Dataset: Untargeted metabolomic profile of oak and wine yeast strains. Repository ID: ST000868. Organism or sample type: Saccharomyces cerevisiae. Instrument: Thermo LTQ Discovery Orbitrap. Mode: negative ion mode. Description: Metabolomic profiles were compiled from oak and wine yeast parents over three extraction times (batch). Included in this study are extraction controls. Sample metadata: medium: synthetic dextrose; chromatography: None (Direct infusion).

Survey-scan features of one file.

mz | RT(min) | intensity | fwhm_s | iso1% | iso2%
404.045 | 0.18 | 1.6e5 | 4 | - | -
434.930 | 0.18 | 1.3e5 | 11 | - | -
390.790 | 0.18 | 1.0e5 | 5 | - | -
206.938 | 0.18 | 9.7e4 | 8 | - | -
244.014 | 0.18 | 7.2e4 | 3 | - | -
243.030 | 0.18 | 5.2e4 | 3 | - | -
378.073 | 0.18 | 4.8e4 | 3 | - | -
117.037 | 0.18 | 3.8e4 | 10 | - | -
680.360 | 0.18 | 3.8e4 | 6 | - | -
71.014 | 0.19 | 3.4e5 | 12 | - | -
314.980 | 0.19 | 2.2e5 | 10 | - | -
224.948 | 0.19 | 1.2e5 | 10 | - | -
87.009 | 0.19 | 8.7e4 | 5 | - | -
118.981 | 0.19 | 7.8e4 | 9 | - | -
229.012 | 0.19 | 6.2e4 | 10 | - | -
306.077 | 0.19 | 2.7e5 | 11 | - | -
495.044 | 0.19 | 1.3e5 | 11 | - | -
254.959 | 0.19 | 1.1e5 | 8 | - | -
272.057 | 0.19 | 9.3e4 | 4 | - | -
406.764 | 0.19 | 5.4e4 | 2 | - | -
195.757 | 0.19 | 5.4e4 | 6 | - | -
280.986 | 0.19 | 4.7e4 | 12 | - | -
425.259 | 0.19 | 2.8e4 | 5 | - | -
191.020 | 0.19 | 2.6e4 | 3 | - | -
57.035 | 0.19 | 2.6e4 | 3 | - | -
277.024 | 0.20 | 1.3e6 | 4 | 6 | -
277.034 | 0.20 | 5.5e5 | 5 | - | -
450.903 | 0.20 | 1.6e5 | 5 | - | -
321.064 | 0.21 | 9.2e4 | 4 | - | -
95.014 | 0.21 | 6.7e4 | 11 | - | -
352.225 | 0.21 | 3.0e4 | 5 | - | -
483.964 | 0.21 | 2.8e4 | 3 | - | -
318.951 | 0.21 | 2.4e4 | 4 | - | -
102.057 | 0.22 | 3.9e5 | 12 | - | -
125.025 | 0.22 | 1.1e5 | 5 | - | -
303.952 | 0.22 | 8.7e4 | 6 | - | -
335.080 | 0.22 | 7.5e4 | 4 | - | -
319.926 | 0.22 | 6.1e4 | 6 | - | -
266.005 | 0.22 | 3.8e4 | 9 | - | -
129.020 | 0.22 | 3.7e4 | 2 | - | -
303.961 | 0.22 | 3.1e4 | 4 | - | -
367.106 | 0.23 | 2.4e6 | 4 | 11 | 3
146.046 | 0.23 | 1.8e6 | 5 | 6 | -
366.110 | 0.23 | 5.9e5 | 4 | - | -
113.025 | 0.23 | 4.3e5 | 14 | - | -
128.036 | 0.23 | 2.6e5 | 8 | - | -
247.064 | 0.23 | 2.0e5 | 4 | - | -
326.110 | 0.23 | 2.0e5 | 4 | - | -
168.991 | 0.23 | 1.3e5 | 7 | - | -
270.840 | 0.23 | 1.3e5 | 6 | - | -
187.043 | 0.23 | 1.0e5 | 4 | - | -
292.822 | 0.23 | 9.3e4 | 6 | - | -
228.920 | 0.23 | 8.5e4 | 4 | - | -
108.997 | 0.23 | 6.4e4 | 10 | - | -
232.903 | 0.23 | 6.1e4 | 8 | - | -
157.032 | 0.23 | 5.3e4 | 3 | - | -
281.979 | 0.23 | 4.8e4 | 4 | - | -
173.094 | 0.23 | 4.7e4 | 3 | - | -
472.885 | 0.23 | 4.2e4 | 4 | - | -
308.795 | 0.23 | 4.1e4 | 3 | - | -
302.968 | 0.23 | 3.8e4 | 6 | - | -
145.062 | 0.23 | 1.3e6 | 9 | 4 | -
179.057 | 0.23 | 1.2e6 | 8 | - | -
89.025 | 0.23 | 4.8e5 | 7 | - | -
325.126 | 0.23 | 4.4e5 | 3 | - | -
132.031 | 0.23 | 2.9e5 | 4 | - | -
161.046 | 0.23 | 2.3e5 | 14 | - | -
131.083 | 0.23 | 2.0e5 | 21 | - | -
134.917 | 0.23 | 1.7e5 | 10 | - | -
143.036 | 0.23 | 1.6e5 | 13 | - | -
174.089 | 0.23 | 1.6e5 | 7 | - | -
141.018 | 0.23 | 1.1e5 | 9 | - | -
215.033 | 0.23 | 1.0e5 | 4 | - | -
127.052 | 0.23 | 1.0e5 | 11 | - | -
194.947 | 0.23 | 1.0e5 | 7 | - | -
154.063 | 0.23 | 9.7e4 | 3 | - | -
276.848 | 0.23 | 8.2e4 | 6 | - | -
174.078 | 0.23 | 8.0e4 | 4 | - | -
217.013 | 0.23 | 7.3e4 | 3 | - | -
354.153 | 0.23 | 6.8e4 | 4 | - | -
244.894 | 0.23 | 5.6e4 | 6 | - | -
246.067 | 0.23 | 5.2e4 | 4 | - | -
216.125 | 0.23 | 4.9e4 | 6 | - | -
352.936 | 0.23 | 4.7e4 | 4 | - | -
115.004 | 0.23 | 4.5e4 | 5 | - | -
280.995 | 0.23 | 4.4e4 | 7 | - | -
265.021 | 0.23 | 4.0e4 | 4 | - | -
299.202 | 0.23 | 3.2e4 | 4 | - | -
359.120 | 0.24 | 6.0e5 | 4 | 14 | -
184.002 | 0.24 | 1.9e5 | 8 | - | -
168.028 | 0.24 | 1.5e5 | 9 | - | -
156.991 | 0.24 | 1.1e5 | 8 | - | -
183.018 | 0.24 | 8.0e4 | 5 | - | -
336.962 | 0.24 | 7.0e4 | 8 | - | -
153.017 | 0.24 | 6.7e4 | 7 | - | -
115.041 | 0.24 | 5.6e4 | 4 | - | -
104.036 | 0.24 | 4.7e4 | 10 | - | -
196.825 | 0.24 | 3.2e4 | 23 | - | -
157.124 | 0.24 | 2.7e4 | 3 | - | -
307.085 | 0.25 | 1.5e5 | 4 | - | -
344.033 | 0.25 | 7.0e4 | 4 | - | -
205.053 | 0.25 | 5.5e4 | 16 | - | -
517.025 | 0.25 | 5.3e4 | 7 | - | -
139.008 | 0.25 | 3.7e4 | 6 | - | -
325.934 | 0.25 | 3.1e4 | 5 | - | -
167.044 | 0.26 | 4.9e4 | 8 | - | -
361.008 | 0.26 | 3.7e4 | 5 | - | -
456.911 | 0.26 | 3.1e4 | 5 | - | -
283.030 | 0.27 | 1.0e5 | 6 | - | -
149.046 | 0.27 | 3.3e4 | 7 | - | -
66.086 | 0.28 | 2.8e4 | 2 | - | -
141.054 | 0.29 | 4.3e4 | 15 | - | -
158.971 | 0.30 | 6.2e4 | 9 | - | -
252.886 | 0.30 | 4.8e4 | 9 | - | -
680.314 | 0.30 | 4.2e4 | 4 | - | -
268.860 | 0.30 | 4.0e4 | 7 | - | -
195.755 | 0.30 | 3.9e4 | 6 | - | -
131.036 | 0.31 | 6.9e4 | 14 | - | -
180.060 | 0.31 | 6.1e4 | 10 | - | -
290.842 | 0.31 | 5.3e4 | 10 | - | -
336.818 | 0.31 | 4.7e4 | 3 | - | -
256.855 | 0.31 | 4.3e4 | 4 | - | -
346.838 | 0.31 | 3.9e4 | 5 | - | -
241.218 | 0.31 | 3.6e4 | 7 | - | -
235.041 | 0.31 | 3.5e4 | 4 | - | -
783.038 | 0.31 | 3.4e4 | 5 | - | -
281.109 | 0.32 | 9.0e4 | 8 | - | -
145.099 | 0.32 | 3.3e4 | 5 | - | -
225.008 | 0.32 | 3.1e4 | 5 | - | -
304.849 | 0.33 | 3.7e4 | 7 | - | -
230.950 | 0.34 | 5.7e4 | 18 | - | -
699.868 | 0.34 | 4.4e4 | 2 | - | -
288.875 | 0.34 | 4.0e4 | 14 | - | -
188.904 | 0.35 | 3.1e4 | 5 | - | -
132.937 | 0.35 | 2.9e4 | 3 | - | -
194.940 | 0.36 | 7.8e4 | 3 | - | -
157.124 | 0.36 | 3.3e4 | 5 | - | -
399.802 | 0.36 | 3.2e4 | 3 | - | -
311.296 | 0.37 | 5.3e4 | 14 | - | -
196.963 | 0.38 | 9.0e4 | 10 | - | -
270.849 | 0.38 | 8.2e4 | 10 | - | -
279.002 | 0.38 | 5.8e4 | 8 | - | -
382.819 | 0.38 | 4.4e4 | 12 | - | -
147.068 | 0.38 | 4.2e4 | 7 | - | -
332.999 | 0.38 | 3.6e4 | 3 | - | -
783.040 | 0.38 | 3.2e4 | 4 | - | -
66.086 | 0.38 | 2.1e4 | 6 | - | -
94.981 | 0.39 | 2.3e6 | 11 | - | -
220.888 | 0.39 | 9.0e5 | 13 | - | -
76.970 | 0.39 | 8.9e5 | 16 | - | -
236.862 | 0.39 | 2.8e5 | 10 | - | -
342.826 | 0.39 | 1.8e5 | 11 | - | -
157.064 | 0.39 | 1.7e5 | 20 | - | -
318.901 | 0.39 | 9.5e4 | 3 | - | -
336.818 | 0.39 | 6.2e4 | 6 | - | -
486.023 | 0.39 | 4.8e4 | 8 | - | -
330.864 | 0.39 | 3.8e4 | 7 | - | -
399.785 | 0.39 | 3.8e4 | 3 | - | -
302.927 | 0.40 | 1.9e5 | 13 | - | -
276.854 | 0.40 | 1.5e5 | 12 | - | -
115.017 | 0.40 | 1.2e5 | 17 | - | -
198.906 | 0.40 | 8.1e4 | 10 | - | -
238.860 | 0.40 | 6.2e4 | 10 | - | -
302.891 | 0.40 | 4.1e4 | 12 | - | -
150.948 | 0.41 | 5.2e4 | 17 | - | -
680.366 | 0.41 | 2.7e4 | 5 | - | -
317.025 | 0.41 | 4.4e4 | 10 | - | -
118.943 | 0.41 | 4.1e4 | 5 | - | -
195.755 | 0.42 | 5.7e4 | 9 | - | -
116.960 | 0.43 | 2.9e5 | 9 | - | -
173.105 | 0.43 | 2.6e5 | 25 | - | -
192.995 | 0.43 | 2.4e5 | 16 | - | -
320.844 | 0.43 | 1.3e5 | 12 | - | -
211.061 | 0.43 | 8.0e4 | 15 | - | -
358.800 | 0.43 | 7.5e4 | 12 | - | -
250.907 | 0.43 | 3.9e4 | 13 | - | -
195.770 | 0.43 | 3.8e4 | 3 | - | -
279.164 | 0.43 | 3.5e4 | 6 | - | -
256.855 | 0.43 | 3.2e4 | 4 | - | -
211.914 | 0.43 | 2.8e4 | 4 | - | -
254.875 | 0.44 | 1.6e5 | 18 | - | -
260.880 | 0.45 | 3.1e5 | 17 | - | -
222.886 | 0.45 | 1.3e5 | 6 | - | -
354.832 | 0.45 | 6.6e4 | 12 | - | -
195.764 | 0.45 | 6.4e4 | 19 | - | -
360.840 | 0.45 | 5.1e4 | 19 | - | -
188.903 | 0.45 | 4.3e4 | 6 | - | -
304.926 | 0.45 | 4.1e4 | 5 | - | -
248.870 | 0.45 | 3.3e4 | 6 | - | -
308.928 | 0.45 | 4.5e4 | 21 | - | -
181.083 | 0.45 | 3.6e4 | 9 | - | -
143.108 | 0.47 | 4.9e4 | 6 | - | -
76.963 | 0.47 | 2.4e4 | 5 | - | -
94.981 | 0.49 | 2.8e6 | 12 | - | -
160.950 | 0.49 | 3.8e5 | 8 | - | -
304.870 | 0.49 | 1.8e5 | 3 | - | -
100.986 | 0.49 | 1.8e5 | 2 | - | -
159.007 | 0.49 | 1.7e5 | 3 | - | -
60.993 | 0.49 | 1.1e5 | 2 | - | -
404.827 | 0.49 | 4.1e4 | 4 | - | -
220.982 | 0.49 | 3.9e4 | 6 | - | -
274.868 | 0.49 | 2.9e4 | 4 | - | -
241.218 | 0.49 | 2.5e4 | 4 | - | -
154.916 | 0.50 | 5.2e4 | 17 | - | -
254.907 | 0.50 | 3.6e4 | 2 | - | -
145.099 | 0.50 | 3.5e4 | 9 | - | -
262.879 | 0.50 | 4.3e4 | 10 | - | -
348.827 | 0.50 | 3.7e4 | 13 | - | -
269.249 | 0.50 | 3.4e4 | 4 | - | -
376.814 | 0.50 | 3.0e4 | 4 | - | -
486.016 | 0.52 | 5.1e4 | 2 | - | -
699.862 | 0.52 | 3.7e4 | 2 | - | -
357.073 | 0.52 | 2.5e4 | 2 | - | -
219.067 | 0.54 | 2.8e4 | 3 | - | -
317.561 | 0.54 | 2.4e4 | 5 | - | -
161.046 | 0.56 | 3.3e4 | 3 | - | -
78.967 | 0.56 | 2.7e4 | 4 | - | -
132.937 | 0.57 | 3.4e4 | 12 | - | -
680.317 | 0.58 | 3.3e4 | 5 | - | -
225.008 | 0.58 | 3.2e4 | 6 | - | -
241.218 | 0.59 | 2.2e4 | 4 | - | -
75.963 | 0.59 | 2.2e4 | 2 | - | -
699.801 | 0.61 | 4.5e4 | 4 | - | -
298.865 | 0.61 | 2.3e4 | 4 | - | -
262.878 | 0.62 | 2.9e4 | 6 | - | -
142.094 | 0.63 | 3.4e4 | 4 | - | -
486.025 | 0.63 | 4.3e4 | 3 | - | -
150.948 | 0.65 | 3.2e4 | 6 | - | -
250.907 | 0.67 | 4.2e4 | 4 | - | -
87.500 | 0.67 | 2.7e4 | 6 | - | -
196.825 | 0.67 | 2.6e4 | 2 | - | -
680.316 | 0.70 | 3.9e4 | 3 | - | -
